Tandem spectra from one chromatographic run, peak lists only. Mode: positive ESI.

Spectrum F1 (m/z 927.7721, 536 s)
672.623 (541) | 708.696 (457) | 760.584 (534) | 854.695 (1936) | 891.698 (2534) | 917.718 (10000) | 927.772 (1340)

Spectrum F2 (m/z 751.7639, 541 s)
88.113 (284) | 102.128 (993) | 632.632 (463) | 650.644 (250) | 656.650 (2563) | 688.596 (3069) | 710.382 (1592) | 711.377 (210) | 745.620 (10000) | 751.762 (3862)

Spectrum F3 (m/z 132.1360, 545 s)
58.067 (752) | 58.071 (574) | 74.067 (864) | 86.097 (3662) | 115.091 (1616) | 132.138 (10000)

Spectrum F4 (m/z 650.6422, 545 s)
264.268 (2252) | 282.279 (305) | 441.289 (389) | 614.623 (475) | 632.633 (6343) | 647.459 (10000) | 650.643 (1521)

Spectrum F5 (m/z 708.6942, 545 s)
59.063 (500) | 264.267 (905) | 369.351 (468) | 614.622 (274) | 632.632 (2974) | 647.455 (2455) | 650.640 (619) | 672.625 (10000) | 708.695 (1732)

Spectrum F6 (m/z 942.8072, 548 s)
597.486 (507) | 599.500 (320) | 601.516 (352) | 646.647 (489) | 686.548 (2834) | 686.639 (9771) | 855.699 (801) | 879.742 (1978) | 907.761 (391) | 942.807 (10000)

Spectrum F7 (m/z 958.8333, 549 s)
88.113 (441) | 597.485 (479) | 599.499 (347) | 601.517 (394) | 686.554 (1167) | 686.638 (1857) | 855.694 (743) | 871.694 (661) | 879.740 (2080) | 907.756 (520) | 942.721 (3540) | 942.805 (10000) | 943.733 (234) | 958.828 (9482)

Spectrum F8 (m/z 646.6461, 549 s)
119.088 (794) | 121.102 (801) | 135.117 (845) | 136.121 (637) | 149.130 (1666) | 175.144 (1204) | 190.172 (753) | 264.267 (5151) | 277.215 (1211) | 278.277 (910) | 282.279 (917) | 369.353 (3445) | 370.355 (10000) | 646.654 (8687)

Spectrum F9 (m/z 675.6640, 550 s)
360.352 (1973) | 369.350 (2063) | 640.627 (10000) | 646.647 (510) | 671.570 (1377) | 675.658 (1587)

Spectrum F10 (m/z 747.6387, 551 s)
59.063 (1995) | 325.212 (236) | 343.223 (407) | 369.352 (224) | 640.625 (2114) | 675.665 (302) | 684.611 (244) | 685.550 (1595) | 711.564 (10000) | 721.494 (402) | 721.619 (1150) | 747.634 (8306)

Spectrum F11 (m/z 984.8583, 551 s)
88.113 (297) | 575.501 (406) | 601.513 (1058) | 621.481 (222) | 623.498 (396) | 647.494 (350) | 711.562 (489) | 747.631 (845) | 854.694 (201) | 903.736 (3547) | 938.771 (3176) | 955.798 (10000) | 984.845 (3855)

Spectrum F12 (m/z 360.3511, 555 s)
57.075 (1284) | 57.083 (482) | 67.056 (522) | 71.088 (1523) | 163.075 (3335) | 360.350 (10000)

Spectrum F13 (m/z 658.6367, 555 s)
279.229 (320) | 360.350 (3840) | 367.331 (205) | 369.351 (826) | 478.386 (1196) | 640.623 (10000) | 647.455 (1564) | 647.573 (3635)

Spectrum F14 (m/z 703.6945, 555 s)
184.072 (274) | 319.223 (534) | 360.350 (1152) | 369.348 (262) | 478.390 (248) | 640.626 (4790) | 647.455 (409) | 647.573 (1333) | 687.565 (7188) | 687.645 (206) | 703.693 (10000)

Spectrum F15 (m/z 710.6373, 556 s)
147.116 (247) | 161.132 (257) | 243.211 (275) | 303.232 (277) | 367.334 (447) | 369.351 (10000) | 640.628 (293) | 671.571 (1863) | 687.567 (440) | 703.693 (804) | 706.609 (766) | 710.637 (1704)

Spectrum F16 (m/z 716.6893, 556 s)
59.063 (6694) | 287.269 (253) | 303.232 (280) | 367.335 (471) | 369.350 (10000) | 411.347 (436) | 437.356 (331) | 640.628 (257) | 671.573 (2096) | 687.572 (301) | 703.691 (794) | 706.616 (1204) | 710.641 (4041) | 716.689 (5835)

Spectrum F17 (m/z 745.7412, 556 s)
88.113 (3298) | 184.071 (507) | 367.334 (404) | 369.349 (6919) | 437.362 (271) | 671.572 (1311) | 703.695 (403) | 706.607 (548) | 710.636 (1650) | 716.689 (3601) | 723.637 (2654) | 734.566 (790) | 734.638 (10000) | 745.737 (2617)

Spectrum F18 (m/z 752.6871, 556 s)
88.113 (1570) | 367.336 (499) | 369.350 (6592) | 671.571 (867) | 703.697 (710) | 706.621 (943) | 710.630 (1265) | 716.689 (3879) | 723.637 (3008) | 734.561 (909) | 734.639 (10000) | 745.687 (485) | 745.738 (3408) | 752.694 (2039)

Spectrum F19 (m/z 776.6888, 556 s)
88.114 (1868) | 369.350 (5669) | 640.622 (622) | 671.573 (1141) | 706.611 (603) | 710.636 (1641) | 716.694 (3904) | 723.630 (2346) | 734.565 (1603) | 734.641 (10000) | 745.608 (458) | 745.740 (4507) | 752.683 (2639) | 776.686 (3743)

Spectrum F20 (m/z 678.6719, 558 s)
292.299 (204) | 360.350 (1257) | 361.354 (1749) | 362.357 (508) | 363.359 (243) | 641.628 (10000) | 642.634 (508) | 643.635 (7837) | 660.660 (905) | 678.671 (973)

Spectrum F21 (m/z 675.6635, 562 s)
360.351 (5327) | 638.577 (283) | 640.625 (10000) | 641.688 (211) | 641.911 (299) | 642.279 (778) | 658.637 (515) | 675.663 (2039)

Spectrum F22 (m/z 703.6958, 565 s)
184.072 (371) | 360.350 (255) | 369.352 (758) | 638.586 (236) | 640.627 (10000) | 647.573 (1802) | 703.693 (2032)

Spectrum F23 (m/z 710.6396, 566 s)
184.073 (645) | 367.336 (224) | 369.350 (2515) | 640.626 (10000) | 647.575 (2117) | 692.628 (306) | 703.559 (2114) | 703.695 (2786) | 710.641 (3557)

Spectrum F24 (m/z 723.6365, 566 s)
59.063 (3496) | 184.073 (255) | 367.335 (401) | 369.350 (3564) | 370.356 (233) | 640.626 (10000) | 647.574 (2122) | 658.646 (244) | 692.634 (297) | 703.561 (1914) | 703.693 (2666) | 710.553 (1121) | 710.640 (4602) | 723.635 (8423)

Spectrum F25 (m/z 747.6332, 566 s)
59.063 (864) | 184.071 (584) | 369.349 (3003) | 640.626 (9878) | 647.571 (1858) | 703.547 (1210) | 703.584 (991) | 703.693 (2300) | 710.544 (970) | 710.641 (4402) | 723.634 (10000) | 745.621 (5459) | 745.729 (1041) | 747.636 (2141)

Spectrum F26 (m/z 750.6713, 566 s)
59.063 (721) | 88.112 (2479) | 369.349 (1956) | 640.626 (7949) | 647.569 (1389) | 703.561 (1849) | 703.688 (2383) | 710.555 (1243) | 710.636 (3696) | 723.634 (9771) | 745.618 (4124) | 745.728 (1019) | 747.625 (2324) | 750.665 (10000)

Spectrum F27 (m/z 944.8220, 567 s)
597.483 (224) | 599.501 (488) | 603.533 (472) | 750.670 (278) | 762.590 (410) | 762.657 (340) | 764.682 (253) | 881.754 (3313) | 909.775 (296) | 916.720 (352) | 916.792 (1869) | 921.741 (10000) | 931.785 (3184) | 944.813 (2036)

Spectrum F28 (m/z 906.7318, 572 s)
184.073 (1484) | 197.080 (146) | 369.349 (195) | 663.567 (135) | 708.624 (318) | 795.624 (303) | 812.614 (5850) | 906.728 (10000)

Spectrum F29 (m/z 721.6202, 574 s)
59.063 (2203) | 317.207 (757) | 411.347 (596) | 439.377 (4380) | 467.409 (2419) | 478.388 (3926) | 495.441 (2837) | 523.471 (1234) | 536.436 (2255) | 551.502 (1085) | 685.550 (7266) | 712.568 (1583) | 712.643 (7417) | 721.623 (10000)

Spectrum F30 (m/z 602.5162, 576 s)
88.113 (1385) | 149.023 (10000) | 167.035 (2012) | 191.068 (1211) | 209.080 (1068) | 251.047 (484) | 279.158 (1410) | 307.111 (535) | 346.025 (379) | 363.166 (388) | 391.284 (6460) | 436.337 (2445) | 475.288 (333) | 492.406 (2815)

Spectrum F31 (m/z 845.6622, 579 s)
519.438 (589) | 543.436 (881) | 545.453 (1042) | 547.467 (574) | 573.483 (660) | 595.467 (498) | 599.502 (763) | 758.565 (665) | 782.567 (667) | 786.594 (2223) | 810.596 (2542) | 823.676 (851) | 840.703 (10000) | 845.659 (7183)

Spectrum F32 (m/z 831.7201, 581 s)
59.062 (540) | 491.404 (765) | 493.423 (1409) | 495.438 (545) | 517.425 (643) | 519.441 (324) | 545.451 (520) | 573.485 (565) | 575.503 (687) | 601.516 (795) | 773.658 (357) | 790.689 (6587) | 795.644 (10000) | 831.710 (2542)

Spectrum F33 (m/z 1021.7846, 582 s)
291.230 (783) | 595.470 (260) | 597.480 (311) | 655.489 (1190) | 897.685 (753) | 898.687 (342) | 899.702 (297) | 916.735 (5098) | 963.722 (10000) | 980.750 (2583) | 981.275 (643) | 1021.775 (1649)

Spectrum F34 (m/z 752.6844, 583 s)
88.113 (1212) | 145.101 (484) | 161.130 (671) | 173.133 (497) | 175.148 (498) | 215.179 (448) | 279.232 (626) | 297.242 (1476) | 369.350 (10000) | 444.371 (831) | 536.435 (4661) | 665.591 (984) | 682.606 (2032) | 752.679 (5381)

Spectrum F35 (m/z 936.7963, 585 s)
88.113 (213) | 575.500 (204) | 623.503 (233) | 625.515 (2048) | 898.692 (244) | 919.732 (522) | 920.761 (908) | 921.689 (3584) | 921.761 (2026) | 933.633 (309) | 933.760 (10000)

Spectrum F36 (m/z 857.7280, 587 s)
59.063 (597) | 184.073 (420) | 261.221 (364) | 543.438 (512) | 545.454 (7437) | 547.470 (6987) | 571.469 (1559) | 573.484 (784) | 597.486 (6416) | 599.500 (1637) | 807.682 (431) | 825.692 (2426) | 842.720 (10000) | 857.724 (7520)

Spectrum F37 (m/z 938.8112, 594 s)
88.113 (1106) | 909.758 (524) | 915.684 (751) | 922.779 (4810) | 935.777 (10000) | 938.807 (5366)

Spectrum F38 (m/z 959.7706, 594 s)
59.063 (773) | 577.517 (336) | 627.533 (403) | 876.792 (201) | 899.694 (246) | 909.756 (303) | 915.674 (620) | 922.778 (5034) | 935.777 (10000) | 938.804 (7822) | 952.711 (327) | 952.754 (442) | 952.827 (2615) | 959.768 (5239)

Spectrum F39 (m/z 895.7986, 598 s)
573.486 (907) | 574.490 (1477) | 595.470 (729) | 596.474 (1544) | 597.486 (5171) | 598.489 (10000) | 599.502 (4096) | 600.504 (8334) | 601.517 (712) | 602.520 (1255) | 624.504 (499) | 860.717 (827) | 878.728 (9412) | 892.877 (574)

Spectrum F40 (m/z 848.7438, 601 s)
59.062 (331) | 244.216 (299) | 549.480 (1483) | 550.481 (1348) | 551.497 (1646) | 574.483 (344) | 575.500 (459) | 577.508 (345) | 600.523 (469) | 601.508 (470) | 601.532 (352) | 761.582 (264) | 831.723 (1242) | 848.752 (10000)

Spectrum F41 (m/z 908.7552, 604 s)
263.236 (345) | 337.272 (215) | 597.485 (1664) | 599.501 (10000) | 601.515 (1837) | 861.727 (219) | 879.738 (1235) | 890.829 (208) | 896.760 (414) | 908.766 (791)

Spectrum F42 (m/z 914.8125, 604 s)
88.113 (1385) | 597.486 (757) | 599.502 (6040) | 601.515 (1161) | 603.533 (3289) | 611.502 (186) | 615.496 (170) | 879.738 (854) | 890.828 (657) | 891.740 (167) | 896.766 (345) | 897.754 (557) | 908.762 (1958) | 914.805 (10000)

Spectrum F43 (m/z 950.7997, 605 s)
925.719 (656) | 925.796 (427) | 940.827 (10000) | 950.795 (1021)

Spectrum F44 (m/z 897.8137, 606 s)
261.222 (605) | 263.237 (456) | 337.274 (383) | 561.487 (516) | 597.485 (3632) | 598.488 (5351) | 599.499 (7322) | 600.503 (8429) | 601.517 (3966) | 602.519 (5465) | 858.751 (855) | 862.735 (1478) | 880.741 (10000) | 894.896 (737)

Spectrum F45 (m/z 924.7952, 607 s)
599.498 (63) | 600.504 (87) | 601.509 (109) | 602.517 (51) | 625.510 (65) | 626.519 (149) | 627.524 (183) | 901.723 (2362) | 907.760 (247) | 911.777 (1071) | 921.832 (70) | 924.795 (10000)

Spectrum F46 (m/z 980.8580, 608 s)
102.128 (1611) | 937.799 (661) | 954.842 (677) | 963.730 (328) | 966.673 (230) | 966.846 (10000) | 980.860 (4431)

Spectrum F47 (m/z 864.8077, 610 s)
88.113 (466) | 211.205 (241) | 263.237 (224) | 521.454 (3206) | 523.469 (9243) | 547.469 (10000) | 549.485 (2013) | 551.502 (244) | 575.500 (9458) | 577.515 (1332) | 603.531 (809) | 820.733 (3186)

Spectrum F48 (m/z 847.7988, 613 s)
547.471 (3108) | 548.474 (5959) | 549.486 (6064) | 550.489 (10000) | 551.501 (851) | 552.506 (1457) | 573.487 (4407) | 574.490 (9300) | 575.502 (3170) | 576.505 (6722) | 578.520 (756) | 601.518 (2524) | 602.522 (6775) | 830.729 (2919)

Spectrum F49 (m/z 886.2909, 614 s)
573.486 (1176) | 575.500 (8081) | 581.835 (1957) | 585.488 (750) | 587.501 (2988) | 589.516 (1801) | 597.482 (779) | 599.502 (6230) | 601.514 (1450) | 613.888 (896) | 866.824 (1495) | 867.738 (1354) | 884.766 (10000) | 886.293 (3445)

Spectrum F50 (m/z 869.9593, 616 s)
184.073 (1636) | 509.454 (3840) | 521.461 (1904) | 523.474 (1068) | 535.456 (1279) | 535.472 (1588) | 537.488 (1855) | 549.482 (2457) | 549.501 (1172) | 563.501 (2668) | 577.518 (1764) | 808.552 (1328) | 808.577 (3997) | 808.733 (10000)

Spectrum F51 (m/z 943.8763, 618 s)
88.114 (9400) | 89.117 (1007) | 313.262 (376) | 339.288 (341) | 575.499 (3368) | 577.514 (2319) | 599.499 (411) | 601.515 (5039) | 603.530 (814) | 623.500 (2013) | 625.514 (3012) | 649.513 (2584) | 905.751 (2096) | 922.779 (10000)

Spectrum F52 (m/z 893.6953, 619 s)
535.469 (1003) | 537.485 (3508) | 547.465 (396) | 549.487 (334) | 561.485 (3284) | 563.496 (547) | 575.499 (3052) | 577.516 (504) | 589.517 (430) | 834.595 (239) | 834.749 (10000) | 893.692 (2646)

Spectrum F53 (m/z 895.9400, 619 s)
535.469 (594) | 537.485 (2622) | 547.471 (350) | 549.487 (285) | 561.485 (2795) | 563.507 (322) | 575.500 (2496) | 577.520 (685) | 589.517 (438) | 834.748 (10000) | 846.676 (247) | 893.696 (5405) | 893.837 (1030)

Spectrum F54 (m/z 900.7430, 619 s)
576.503 (628) | 577.508 (683) | 599.499 (2248) | 600.504 (6986) | 601.509 (10000) | 602.519 (8295) | 603.523 (9615) | 604.536 (1978) | 605.538 (2232) | 626.519 (658) | 627.523 (899) | 865.750 (809) | 883.761 (8401) | 897.898 (575)

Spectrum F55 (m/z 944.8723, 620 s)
88.113 (3139) | 89.116 (426) | 102.128 (458) | 903.736 (6777) | 939.807 (10000)

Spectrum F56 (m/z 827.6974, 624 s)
521.455 (255) | 523.469 (5591) | 549.486 (7373) | 551.500 (1437) | 577.515 (4873) | 822.749 (10000) | 827.702 (2424)

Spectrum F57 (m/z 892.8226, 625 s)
88.113 (271) | 587.500 (1455) | 589.514 (3486) | 591.530 (537) | 599.499 (2087) | 601.516 (1077) | 822.743 (220) | 868.840 (729) | 869.752 (1143) | 886.779 (10000) | 892.824 (1332)

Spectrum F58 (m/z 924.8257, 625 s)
287.237 (753) | 313.255 (733) | 339.289 (939) | 575.500 (785) | 577.517 (3479) | 601.516 (1861) | 603.532 (10000) | 623.500 (779) | 625.516 (7923) | 627.532 (2248) | 651.532 (4008) | 886.781 (662) | 907.770 (5664) | 921.828 (485)

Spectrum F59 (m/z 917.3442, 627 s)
575.498 (282) | 577.513 (280) | 601.513 (301) | 610.919 (176) | 611.878 (1256) | 612.882 (8037) | 613.888 (6787) | 614.894 (798) | 914.399 (211) | 917.339 (10000)

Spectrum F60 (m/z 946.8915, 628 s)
88.114 (2612) | 89.117 (476) | 611.877 (891) | 612.883 (10000) | 613.890 (6083) | 614.891 (607) | 917.341 (2871)

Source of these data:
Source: Homo sapiens
Material: plasma
Title: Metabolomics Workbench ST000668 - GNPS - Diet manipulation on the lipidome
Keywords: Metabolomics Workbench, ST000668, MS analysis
